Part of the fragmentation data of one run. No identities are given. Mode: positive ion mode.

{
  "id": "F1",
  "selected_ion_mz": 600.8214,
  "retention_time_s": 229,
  "MZ": [70.0656,116.0701,155.0809,195.1116,212.1025,226.1180,285.1572,297.1916,333.6831,438.2336,444.2583,472.2539,535.2841,569.3050],
  "rel": [48,100,70,50,61,80,65,79,58,70,57,71,41,68]
}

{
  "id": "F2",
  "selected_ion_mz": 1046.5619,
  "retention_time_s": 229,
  "MZ": [438.2335,512.2855,535.2852,536.2874,609.3385,632.3380,633.3406,729.3891,730.3921,731.3961,876.4566,877.4614,931.4980,1046.5607],
  "rel": [19,10,51,15,11,39,13,100,40,10,14,6,6,88]
}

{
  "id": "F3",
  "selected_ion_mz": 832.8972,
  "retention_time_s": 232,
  "MZ": [70.0658,136.0753,227.1024,229.1538,230.1582,233.1293,244.1289,278.1127,335.1683,339.2027,355.1596,389.1805,583.3061,584.3099],
  "rel": [7,14,14,100,10,8,11,6,7,10,35,9,25,8]
}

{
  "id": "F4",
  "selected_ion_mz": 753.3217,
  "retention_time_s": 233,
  "MZ": [119.0487,133.0606,136.0755,137.0778,213.0502,231.0606,248.0864,249.1593,279.0954,411.1494,570.2725,575.2559,575.7593,749.7107],
  "rel": [7,22,100,9,9,19,24,6,13,13,10,14,9,8]
}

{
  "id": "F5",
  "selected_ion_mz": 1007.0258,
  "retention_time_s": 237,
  "MZ": [226.1178,263.1388,268.1389,323.1711,533.3063,585.3007,586.3060,861.4685,875.4616,875.9572,878.4318,932.9882,933.4918,1007.0257],
  "rel": [1,5,1,3,1,9,3,1,1,1,1,1,1,100]
}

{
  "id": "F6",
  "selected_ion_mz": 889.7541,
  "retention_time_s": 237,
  "MZ": [136.0759,147.0762,226.1191,227.1029,233.1277,244.1283,245.1328,261.1221,355.1591,389.1807,390.1844,614.2900,632.3022,857.4128],
  "rel": [14,15,12,9,10,100,11,10,22,30,8,14,10,9]
}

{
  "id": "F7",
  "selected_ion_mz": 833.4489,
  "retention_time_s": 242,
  "MZ": [116.0708,120.0805,195.1125,226.1176,323.1699,338.1995,341.1804,386.7258,387.2278,420.2227,435.2527,438.2335,535.2872,811.4409],
  "rel": [63,45,47,66,44,41,45,98,35,42,58,100,52,37]
}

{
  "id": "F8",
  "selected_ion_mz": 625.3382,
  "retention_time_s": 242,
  "MZ": [120.0810,477.9896,540.0050,622.0266,623.0295],
  "rel": [5,7,13,100,23]
}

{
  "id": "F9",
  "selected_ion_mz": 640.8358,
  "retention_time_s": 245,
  "MZ": [70.0655,136.0754,212.1391,226.1179,233.1283,252.1341,263.1394,264.1411,323.1718,333.0623,436.2546,505.3145,533.3073,585.3011],
  "rel": [14,10,10,10,8,8,100,19,20,24,10,12,21,14]
}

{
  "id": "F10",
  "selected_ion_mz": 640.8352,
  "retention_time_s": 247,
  "MZ": [70.0657,136.0752,212.1386,226.1177,233.1286,252.1351,263.1382,264.1413,323.1707,462.2723,505.3104,533.3064,585.3021,639.3157],
  "rel": [11,10,10,11,11,7,100,19,26,10,13,21,14,7]
}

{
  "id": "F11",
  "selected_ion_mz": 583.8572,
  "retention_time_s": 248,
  "MZ": [87.0435,89.0601,101.0596,131.0702,133.0859,134.0897,145.0848,175.0957,177.1114,221.1371,437.2342,481.2589,525.2844,581.3130],
  "rel": [8,69,8,6,100,8,11,6,32,5,6,8,7,15]
}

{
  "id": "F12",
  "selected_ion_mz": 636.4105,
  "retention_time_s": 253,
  "MZ": [87.0461,89.0619,101.0623,131.0733,133.0891,134.0923,145.0892,177.1159,221.1431,437.2457,481.2708,525.3000,569.3270,613.3517],
  "rel": [11,72,7,6,100,11,13,44,9,6,11,10,10,6]
}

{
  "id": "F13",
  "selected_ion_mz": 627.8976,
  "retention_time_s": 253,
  "MZ": [87.0454,89.0621,101.0620,120.0838,133.0885,145.0885,177.1165,235.1228,249.1271,277.1251,569.3204,625.3583,625.3858,626.3899],
  "rel": [10,70,9,15,100,14,42,13,9,8,8,49,57,29]
}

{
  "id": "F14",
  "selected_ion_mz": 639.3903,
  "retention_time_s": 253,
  "MZ": [87.0468,89.0622,101.0622,131.0736,133.0889,134.0926,145.0894,177.1159,221.1432,393.2178,437.2442,481.2720,525.2963,569.3257],
  "rel": [10,59,9,6,100,8,12,41,10,6,7,9,8,8]
}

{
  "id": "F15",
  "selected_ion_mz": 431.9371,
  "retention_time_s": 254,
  "MZ": [87.0476,89.0624,90.0646,101.0630,102.0717,110.0733,124.0832,133.0886,145.0883,177.1168,349.1881,361.1919,393.2179,405.2191],
  "rel": [12,100,8,15,9,7,8,95,8,26,13,11,14,11]
}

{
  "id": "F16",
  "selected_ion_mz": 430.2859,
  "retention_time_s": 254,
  "MZ": [73.0301,80.0555,87.0468,89.0620,101.0613,102.0695,103.0407,103.0773,124.0818,131.0731,133.0892,145.0881,177.1165,393.2156],
  "rel": [23,12,19,100,11,20,10,8,10,11,88,13,48,18]
}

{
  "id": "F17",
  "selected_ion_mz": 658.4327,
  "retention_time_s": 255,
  "MZ": [87.0476,89.0633,101.0636,131.0751,133.0907,134.0943,145.0909,175.1025,177.1181,221.1457,481.2784,525.3046,569.3323,655.4095],
  "rel": [10,68,8,7,100,8,10,7,37,10,7,10,8,12]
}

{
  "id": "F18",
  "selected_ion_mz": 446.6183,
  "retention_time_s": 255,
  "MZ": [87.0477,89.0631,101.0650,131.0743,133.0904,134.0927,145.0907,177.1180,349.1959,361.1926,375.2122,393.2210,405.2236,437.2504],
  "rel": [15,92,13,12,100,9,13,31,16,17,8,16,14,34]
}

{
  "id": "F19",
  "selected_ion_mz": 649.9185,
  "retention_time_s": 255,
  "MZ": [87.0472,89.0634,103.0786,120.0851,126.0588,133.0905,145.0907,147.1072,177.1177,195.1203,279.1441,376.1980,389.2322,473.2569],
  "rel": [13,56,22,23,9,100,10,19,40,18,23,18,15,17]
}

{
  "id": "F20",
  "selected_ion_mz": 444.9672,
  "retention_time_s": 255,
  "MZ": [87.0475,89.0632,101.0634,102.0714,103.0416,133.0902,134.0942,177.1180,305.1646,349.1957,361.1992,393.2227,405.2230,437.2516],
  "rel": [12,92,12,12,26,100,12,51,14,13,15,18,12,29]
}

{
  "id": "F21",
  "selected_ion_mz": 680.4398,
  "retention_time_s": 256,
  "MZ": [87.0465,89.0622,101.0621,131.0742,133.0893,134.0925,145.0894,175.1009,177.1165,221.1437,437.2464,525.2993,569.3251,613.3552],
  "rel": [10,64,7,7,100,8,10,6,40,9,6,8,8,8]
}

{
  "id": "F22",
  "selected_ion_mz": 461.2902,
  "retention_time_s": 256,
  "MZ": [87.0466,89.0622,101.0632,102.0701,124.0840,133.0895,144.0806,145.0893,177.1164,349.1922,393.2188,405.2184,437.2454,449.2462],
  "rel": [10,84,9,13,8,100,10,12,36,14,14,10,22,18]
}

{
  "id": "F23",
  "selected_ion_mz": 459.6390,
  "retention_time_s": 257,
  "MZ": [87.0460,89.0623,101.0618,102.0700,124.0843,133.0892,145.0890,177.1161,221.1422,349.1934,393.2200,405.2181,437.2457,449.2452],
  "rel": [9,79,10,16,9,100,11,37,7,8,14,9,23,18]
}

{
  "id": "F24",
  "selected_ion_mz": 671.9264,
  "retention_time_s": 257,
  "MZ": [87.0468,89.0625,101.0627,131.0733,133.0892,134.0932,145.0905,177.1173,221.1426,669.4167,670.4199],
  "rel": [8,33,6,7,65,5,11,20,8,100,35]
}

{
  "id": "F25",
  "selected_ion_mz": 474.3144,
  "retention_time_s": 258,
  "MZ": [87.0467,89.0623,101.0621,102.0697,124.0847,133.0894,145.0896,177.1163,221.1449,349.1914,393.2173,405.2203,437.2461,449.2452],
  "rel": [10,85,9,9,9,100,17,39,9,9,13,11,19,13]
}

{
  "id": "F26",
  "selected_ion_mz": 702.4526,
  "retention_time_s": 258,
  "MZ": [87.0467,89.0624,101.0626,133.0894,134.0932,145.0898,175.1002,177.1166,221.1434,279.1401,569.3294,613.3537,699.4295,700.4317],
  "rel": [10,56,7,100,7,10,8,48,9,6,8,8,13,6]
}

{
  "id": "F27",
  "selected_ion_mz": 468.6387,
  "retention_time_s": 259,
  "MZ": [73.0318,87.0467,89.0625,101.0616,102.0702,103.0419,124.0852,131.0754,133.0892,145.0901,177.1175,191.1504,411.2041,437.2459],
  "rel": [10,13,77,11,12,21,15,11,100,22,34,15,14,17]
}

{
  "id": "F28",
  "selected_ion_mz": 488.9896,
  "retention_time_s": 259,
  "MZ": [87.0466,89.0623,101.0628,102.0709,133.0893,134.0931,144.0799,145.0892,177.1162,393.2179,405.2207,437.2446,449.2457,481.2713],
  "rel": [11,82,9,9,100,9,9,11,42,11,10,18,10,24]
}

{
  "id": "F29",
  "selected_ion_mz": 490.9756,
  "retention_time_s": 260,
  "MZ": [87.0465,89.0623,101.0626,102.0705,124.0841,133.0891,145.0900,177.1168,221.1437,393.2186,405.2174,437.2444,449.2466,481.2724],
  "rel": [9,80,8,9,10,100,14,41,9,13,9,12,11,23]
}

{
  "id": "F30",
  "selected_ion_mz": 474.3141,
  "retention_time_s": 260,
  "MZ": [73.0300,80.0561,87.0470,89.0620,101.0612,102.0701,124.0851,133.0886,134.0915,145.0903,155.1037,177.1163,195.1271,437.2438],
  "rel": [8,10,14,94,14,16,8,100,5,18,7,31,6,8]
}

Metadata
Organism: Homo sapiens
MS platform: maXis
Study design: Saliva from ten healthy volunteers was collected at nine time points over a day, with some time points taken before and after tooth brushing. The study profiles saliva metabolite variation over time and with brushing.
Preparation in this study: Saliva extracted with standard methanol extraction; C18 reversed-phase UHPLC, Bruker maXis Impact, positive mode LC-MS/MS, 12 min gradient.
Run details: time: time point 7; extract: methanol; material: saliva
Dataset: SEED - Saliva Metabolomics
Keywords: SEED, Saliva
MassIVE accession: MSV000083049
